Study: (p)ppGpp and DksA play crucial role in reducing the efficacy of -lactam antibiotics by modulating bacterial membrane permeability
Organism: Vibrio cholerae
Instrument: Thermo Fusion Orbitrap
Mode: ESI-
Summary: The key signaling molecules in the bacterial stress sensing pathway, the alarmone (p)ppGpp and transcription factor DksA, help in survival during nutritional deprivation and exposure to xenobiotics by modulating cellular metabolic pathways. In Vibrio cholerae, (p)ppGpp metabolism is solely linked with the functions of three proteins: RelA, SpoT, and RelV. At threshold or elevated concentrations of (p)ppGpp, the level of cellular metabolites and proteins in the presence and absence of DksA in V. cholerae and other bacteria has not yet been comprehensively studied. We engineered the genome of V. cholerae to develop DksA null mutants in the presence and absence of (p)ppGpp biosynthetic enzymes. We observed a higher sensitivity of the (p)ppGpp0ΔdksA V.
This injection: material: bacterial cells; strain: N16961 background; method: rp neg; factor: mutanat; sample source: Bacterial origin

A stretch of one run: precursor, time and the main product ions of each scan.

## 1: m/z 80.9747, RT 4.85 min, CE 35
strong (>30%): 70.568

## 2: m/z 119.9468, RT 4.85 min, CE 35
strong (>30%): 61.988
medium (5-30%): 50.932 53.056 63.081 81.956 86.973 102.885

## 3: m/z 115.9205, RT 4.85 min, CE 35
strong (>30%): 61.846 78.750 92.146 96.906 99.925 115.920

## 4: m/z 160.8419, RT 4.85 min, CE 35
strong (>30%): 103.989 104.986 160.841
medium (5-30%): 110.947

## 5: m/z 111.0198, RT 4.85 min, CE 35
strong (>30%): 50.515 52.395 58.849 60.641 63.216 69.561 111.020

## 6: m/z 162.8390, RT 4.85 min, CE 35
strong (>30%): 61.988 82.905 162.839
medium (5-30%): 120.956 141.138

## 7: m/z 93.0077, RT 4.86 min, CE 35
strong (>30%): 51.849 52.183 55.732 67.218 68.901 79.356

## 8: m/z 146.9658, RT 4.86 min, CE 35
strong (>30%): 61.988

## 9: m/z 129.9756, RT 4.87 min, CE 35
strong (>30%): 61.988

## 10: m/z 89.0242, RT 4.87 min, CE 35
strong (>30%): 89.024
medium (5-30%): 51.556 59.963 60.764 74.693 80.036 85.522

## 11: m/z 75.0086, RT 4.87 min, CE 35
strong (>30%): 75.009
medium (5-30%): 52.208 56.819 60.621 60.985 61.797 63.277 69.509

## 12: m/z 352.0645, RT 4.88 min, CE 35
strong (>30%): 56.925 87.969 90.014 116.071 128.035 181.877 196.011

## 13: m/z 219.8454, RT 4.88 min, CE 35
strong (>30%): 56.303 70.192 72.320 102.205 121.751 121.756 129.866 139.482 149.092 169.417

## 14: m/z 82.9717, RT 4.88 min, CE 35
strong (>30%): 50.809 51.335 53.792 54.638 56.353 56.855 56.866 63.612 71.651 73.262 77.026

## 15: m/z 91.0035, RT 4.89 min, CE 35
strong (>30%): 51.901 53.156 53.934 63.320

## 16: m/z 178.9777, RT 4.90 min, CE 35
strong (>30%): 90.998 134.988
medium (5-30%): 100.109 147.143

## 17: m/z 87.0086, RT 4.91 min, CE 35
strong (>30%): 73.237 79.435

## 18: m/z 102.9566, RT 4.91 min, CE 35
strong (>30%): 65.195 77.999 81.390 83.014

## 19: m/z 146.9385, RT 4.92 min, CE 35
strong (>30%): 61.988

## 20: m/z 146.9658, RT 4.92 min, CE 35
strong (>30%): 61.988

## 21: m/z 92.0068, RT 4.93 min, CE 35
strong (>30%): 54.856 55.029 56.521 65.014 66.953

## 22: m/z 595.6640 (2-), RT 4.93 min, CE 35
strong (>30%): 78.959 595.663
medium (5-30%): 96.969 111.019 158.925 272.956 305.017 323.028 384.984 402.995 442.195 587.159 603.263 788.332

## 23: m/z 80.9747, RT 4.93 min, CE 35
strong (>30%): 53.086 58.884 61.287

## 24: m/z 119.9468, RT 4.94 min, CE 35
strong (>30%): 61.988
medium (5-30%): 68.517 69.811 74.539 81.840 84.807 117.431

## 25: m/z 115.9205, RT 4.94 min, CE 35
strong (>30%): 51.329 53.393 56.744 59.823 77.566 81.275 99.925 115.920

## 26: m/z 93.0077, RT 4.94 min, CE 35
strong (>30%): 51.295 55.681 59.493 60.175 60.480 74.167 89.947

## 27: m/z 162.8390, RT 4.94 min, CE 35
strong (>30%): 61.988 118.992 162.839
medium (5-30%): 79.103 79.997

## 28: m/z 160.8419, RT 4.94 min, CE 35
strong (>30%): 160.841
medium (5-30%): 52.635 59.117 65.130 69.192 70.966 77.569 93.577 107.237 127.628 132.895

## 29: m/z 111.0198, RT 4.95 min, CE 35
strong (>30%): 58.926 59.808 78.399 111.019

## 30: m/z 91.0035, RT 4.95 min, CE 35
strong (>30%): 63.316 71.109 77.567 77.807 79.096 85.502

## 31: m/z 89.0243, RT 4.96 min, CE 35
strong (>30%): 89.024
medium (5-30%): 52.225 53.553 78.775

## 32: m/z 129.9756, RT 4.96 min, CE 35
strong (>30%): 61.988

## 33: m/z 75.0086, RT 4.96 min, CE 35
strong (>30%): 75.008
medium (5-30%): 50.900 53.144 59.070

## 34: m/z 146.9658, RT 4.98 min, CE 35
strong (>30%): 61.988

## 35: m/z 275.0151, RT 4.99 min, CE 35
strong (>30%): 163.037 185.884 207.027
medium (5-30%): 101.940 137.860 180.856

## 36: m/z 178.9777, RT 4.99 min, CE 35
strong (>30%): 90.998 134.988
medium (5-30%): 89.912 94.937 126.049 129.997

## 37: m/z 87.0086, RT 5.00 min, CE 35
strong (>30%): 56.163 58.672 60.594 60.834 62.125 63.208

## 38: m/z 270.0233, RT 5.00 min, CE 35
strong (>30%): 61.988 97.065 163.037 167.919 197.144

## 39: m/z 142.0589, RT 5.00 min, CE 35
strong (>30%): 50.492 54.633 57.545 67.387 82.070 94.570 103.202 128.387 131.027

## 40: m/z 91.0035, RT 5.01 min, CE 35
strong (>30%): 52.718 54.341 66.074 66.925 75.896

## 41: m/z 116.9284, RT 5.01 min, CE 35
strong (>30%): 99.925 116.928
medium (5-30%): 73.029
weak (<5%): 55.145 55.869

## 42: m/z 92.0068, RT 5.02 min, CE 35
strong (>30%): 60.344 62.946 70.316 78.458 80.613 84.759

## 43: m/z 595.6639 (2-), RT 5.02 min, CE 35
strong (>30%): 78.959 595.663
medium (5-30%): 96.969 111.019 158.925 272.958 305.018 323.028 384.984 402.995 442.193 603.263 788.332
weak (<5%): 586.660

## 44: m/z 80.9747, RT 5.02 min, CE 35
strong (>30%): 53.110 54.245 55.936 56.270 58.722 63.669

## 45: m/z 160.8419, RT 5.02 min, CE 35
strong (>30%): 77.747 83.714 104.986 111.885 160.842
medium (5-30%): 51.097 55.692

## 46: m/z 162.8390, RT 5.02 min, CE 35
strong (>30%): 52.678 64.008 66.610 82.455 104.780 105.670 118.992 126.491 162.839

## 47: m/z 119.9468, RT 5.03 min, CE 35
strong (>30%): 61.988
medium (5-30%): 51.862 67.260 71.590 79.635 82.932 84.568 93.624 94.796

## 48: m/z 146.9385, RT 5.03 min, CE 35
strong (>30%): 61.988

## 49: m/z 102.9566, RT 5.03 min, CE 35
strong (>30%): 51.365 58.063 60.666 63.513 67.100 69.918 74.543 74.828 91.435

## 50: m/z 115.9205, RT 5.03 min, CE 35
strong (>30%): 59.866 62.718 70.207 73.337 75.149 99.139 99.925 115.920

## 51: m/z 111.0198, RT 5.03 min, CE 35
strong (>30%): 51.187 52.077 53.359 64.165 66.714 75.544 92.335 100.879 111.019

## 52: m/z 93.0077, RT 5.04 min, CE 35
strong (>30%): 51.258 56.816 61.436 76.907 86.369 89.098

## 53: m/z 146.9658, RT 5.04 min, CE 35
strong (>30%): 61.988

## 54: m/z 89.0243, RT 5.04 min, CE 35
strong (>30%): 89.024
medium (5-30%): 50.811 57.105 64.865 70.114 71.751

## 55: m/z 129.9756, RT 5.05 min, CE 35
strong (>30%): 61.988

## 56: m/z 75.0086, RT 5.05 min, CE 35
strong (>30%): 75.008
medium (5-30%): 68.223

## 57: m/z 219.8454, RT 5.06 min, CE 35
strong (>30%): 60.052 90.104 129.867 142.975 203.008 219.845

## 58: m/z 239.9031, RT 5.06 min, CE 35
strong (>30%): 61.002 65.997 78.875 92.976 149.993 150.007 193.130 199.061 229.811

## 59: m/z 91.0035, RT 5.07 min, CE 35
strong (>30%): 52.564 59.994 66.285 80.844 88.796

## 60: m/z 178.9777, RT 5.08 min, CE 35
strong (>30%): 90.998 134.988
medium (5-30%): 58.069 111.027 122.958

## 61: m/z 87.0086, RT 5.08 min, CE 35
strong (>30%): 50.110 51.931 60.080 61.434 80.887

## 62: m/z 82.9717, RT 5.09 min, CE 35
strong (>30%): 53.231 81.209

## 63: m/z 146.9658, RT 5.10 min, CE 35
strong (>30%): 61.988

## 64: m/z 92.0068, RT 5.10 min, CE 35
strong (>30%): 60.704 66.644 69.218 73.989 75.078 75.770 84.171 85.045

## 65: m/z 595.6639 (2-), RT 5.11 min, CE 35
strong (>30%): 78.959 595.663
medium (5-30%): 96.969 111.019 158.925 272.956 324.095 384.984 392.082 402.994 442.195 586.656 603.263 788.332

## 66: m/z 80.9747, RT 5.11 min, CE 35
strong (>30%): 51.158 55.276 66.878

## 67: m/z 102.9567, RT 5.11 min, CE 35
strong (>30%): 50.010 52.027 54.673 58.122 62.759 78.223 92.885

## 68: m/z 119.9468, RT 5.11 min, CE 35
strong (>30%): 61.988
medium (5-30%): 54.443 81.402 82.949 88.446 117.688

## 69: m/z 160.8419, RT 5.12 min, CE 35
strong (>30%): 60.800 76.163 89.579 94.725 97.557 104.986 160.841

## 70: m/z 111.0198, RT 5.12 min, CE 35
strong (>30%): 55.578 68.592 69.793 104.017 111.019

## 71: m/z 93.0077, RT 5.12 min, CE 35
strong (>30%): 54.261 65.817 68.338 79.974 81.797

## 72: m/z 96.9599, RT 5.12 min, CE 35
strong (>30%): 78.959 79.957 96.960
medium (5-30%): 55.027 90.075

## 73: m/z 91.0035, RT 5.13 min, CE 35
strong (>30%): 52.466 67.422 68.813

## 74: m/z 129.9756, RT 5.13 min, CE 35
strong (>30%): 61.988

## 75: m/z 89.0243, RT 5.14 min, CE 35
strong (>30%): 89.024
medium (5-30%): 50.950 78.872 82.927 83.927 87.070

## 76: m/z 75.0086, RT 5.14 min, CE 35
strong (>30%): 75.008
medium (5-30%): 59.506 59.995

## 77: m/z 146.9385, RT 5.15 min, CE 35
strong (>30%): 61.988

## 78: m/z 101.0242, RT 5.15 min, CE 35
strong (>30%): 55.862 70.015 86.042 87.685 93.626

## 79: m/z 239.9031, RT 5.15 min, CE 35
strong (>30%): 61.988 149.989 150.017 167.886 193.936 230.287

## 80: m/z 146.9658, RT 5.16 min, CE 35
strong (>30%): 61.988

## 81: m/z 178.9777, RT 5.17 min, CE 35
strong (>30%): 90.998 134.988
medium (5-30%): 178.978

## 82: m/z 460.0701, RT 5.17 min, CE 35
strong (>30%): 150.042 192.052 324.094
medium (5-30%): 73.094 119.946 159.181 259.235 283.810 392.083 394.318 405.161

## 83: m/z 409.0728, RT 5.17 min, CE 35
strong (>30%): 61.988 150.042 192.052 324.095
medium (5-30%): 89.057 111.004 164.057 208.809 282.085 299.843

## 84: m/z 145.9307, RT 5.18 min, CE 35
strong (>30%): 61.988 73.055 104.976 126.031

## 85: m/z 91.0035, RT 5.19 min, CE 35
strong (>30%): 51.939 52.011 54.073 54.968 59.027 59.966 65.055 65.948 70.948 73.969 73.997 80.042 89.013

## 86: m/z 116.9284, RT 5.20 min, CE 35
strong (>30%): 99.925 116.928
medium (5-30%): 73.029

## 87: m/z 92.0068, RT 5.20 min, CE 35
strong (>30%): 51.436 52.223 59.155 64.692 65.969 66.908 68.360 73.561 73.585 77.614 82.647

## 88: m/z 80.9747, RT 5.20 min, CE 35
strong (>30%): 51.213 53.287 69.184 78.748

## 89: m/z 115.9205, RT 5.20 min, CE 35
strong (>30%): 84.830 99.925 100.769 115.920

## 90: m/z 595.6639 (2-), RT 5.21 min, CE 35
strong (>30%): 78.959 402.994 595.663
medium (5-30%): 96.969 111.019 158.925 272.957 323.027 324.096 384.982 442.193 586.657 603.265 788.331

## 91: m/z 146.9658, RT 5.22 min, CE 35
strong (>30%): 61.988
